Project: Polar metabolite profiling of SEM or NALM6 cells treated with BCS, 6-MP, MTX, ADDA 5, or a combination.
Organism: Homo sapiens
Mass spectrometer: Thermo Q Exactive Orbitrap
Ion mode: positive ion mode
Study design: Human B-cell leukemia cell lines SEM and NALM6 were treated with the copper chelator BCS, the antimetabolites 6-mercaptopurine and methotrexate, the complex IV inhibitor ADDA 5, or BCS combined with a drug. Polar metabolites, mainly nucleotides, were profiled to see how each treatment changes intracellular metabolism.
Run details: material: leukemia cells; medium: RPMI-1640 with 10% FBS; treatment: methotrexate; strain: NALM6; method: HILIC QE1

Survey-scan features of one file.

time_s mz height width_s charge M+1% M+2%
186 269.112 9.1e5 14 - - -
186 177.065 8.9e5 21 - - -
186 353.116 7.7e5 75 1 23 -
186 246.060 7.3e5 35 - - -
186 258.073 5.9e5 41 - - -
186 846.903 5.3e5 10 1 37 23
186 185.076 4.4e5 16 - - -
186 215.066 4.2e5 38 - - -
186 474.008 3.8e5 19 - - -
186 150.055 3.8e5 19 - - -
186 874.922 3.5e5 16 - - -
186 202.180 2.8e5 26 - - -
186 460.041 2.8e5 11 - - -
186 235.069 2.4e5 16 - - -
186 184.084 2.3e5 14 - - -
186 240.086 2.3e5 40 - - -
186 279.158 2.1e5 272 - - -
186 228.086 2.1e5 29 - - -
186 383.073 2.1e5 18 - - -
186 431.092 2.1e5 27 - - -
186 445.951 2.0e5 14 - - -
186 121.039 1.8e5 18 - - -
186 124.039 1.8e5 40 - - -
186 187.071 1.7e5 22 - - -
186 303.070 1.7e5 16 - - -
186 181.060 1.5e5 38 - - -
186 421.334 1.2e5 11 - - -
188 185.106 3.0e5 11 - - -
188 378.075 2.1e5 56 - - -
188 563.052 1.9e5 30 - - -
188 377.984 1.5e5 13 - - -
188 152.016 1.1e5 60 - - -
191 82.052 9.1e5 6 - - -
191 124.123 5.7e5 16 - - -
191 72.068 5.2e5 37 - - -
191 99.055 4.5e5 59 - - -
191 163.097 4.1e5 18 - - -
191 124.071 1.7e5 11 - - -
191 91.724 1.5e5 35 - - -
191 121.063 1.0e5 18 - - -
193 193.077 8.3e5 8 - - -
193 153.065 8.2e5 35 - - -
193 289.065 6.1e5 13 - - -
193 207.073 5.6e5 11 - - -
193 126.054 4.6e5 8 - - -
193 445.945 4.1e5 41 - - -
193 278.195 3.7e5 45 - - -
193 168.078 3.1e5 11 - - -
193 242.113 2.5e5 21 - - -
193 362.156 2.5e5 72 - - -
193 135.080 2.3e5 64 - - -
193 430.388 2.1e5 16 - - -
193 251.185 1.9e5 25 - - -
193 108.068 1.8e5 13 - - -
193 148.060 1.6e5 37 - - -
193 286.139 1.6e5 32 - - -
193 256.965 1.5e5 37 - - -
194 185.080 8.8e5 8 - - -
194 140.070 7.9e5 8 - - -
194 201.086 7.5e5 29 - - -
194 211.088 6.8e5 16 - - -
194 169.060 6.3e5 16 - - -
194 185.158 6.2e5 13 - - -
194 329.097 5.9e5 10 - - -
194 185.023 5.8e5 10 - - -
194 257.089 5.4e5 30 - - -
194 154.073 5.1e5 14 - - -
194 434.934 5.1e5 76 - - -
194 119.060 4.9e5 14 - - -
194 179.081 4.0e5 29 - - -
194 200.102 4.0e5 8 - - -
194 221.121 3.7e5 54 - - -
194 285.107 3.3e5 37 - - -
194 268.092 3.0e5 32 - - -
194 167.074 2.9e5 11 - - -
194 229.118 2.9e5 21 - - -
194 434.100 2.7e5 13 - - -
194 263.069 2.6e5 13 - - -
194 369.092 2.6e5 8 - - -
194 167.075 2.6e5 11 - - -
194 192.081 2.4e5 10 - - -
194 770.563 2.2e5 27 - - -
194 113.107 2.1e5 21 - - -
194 152.034 2.1e5 304 - - -
194 817.931 2.1e5 33 - - -
194 257.185 1.7e5 35 - - -
194 244.088 1.6e5 21 - - -
194 455.031 1.6e5 13 - - -
194 246.097 1.4e5 57 - - -
194 198.087 1.4e5 11 - - -
194 199.144 1.2e5 18 - - -
194 154.097 1.1e5 11 - - -
196 124.049 4.8e5 16 - - -
196 185.064 1.4e5 11 - - -
196 110.071 1.1e5 30 - - -
197 131.085 1.4e5 43 - - -
199 144.065 8.9e5 13 - - -
199 446.003 3.5e5 18 - - -
199 411.943 2.7e5 29 - - -
199 842.949 2.5e5 16 - - -
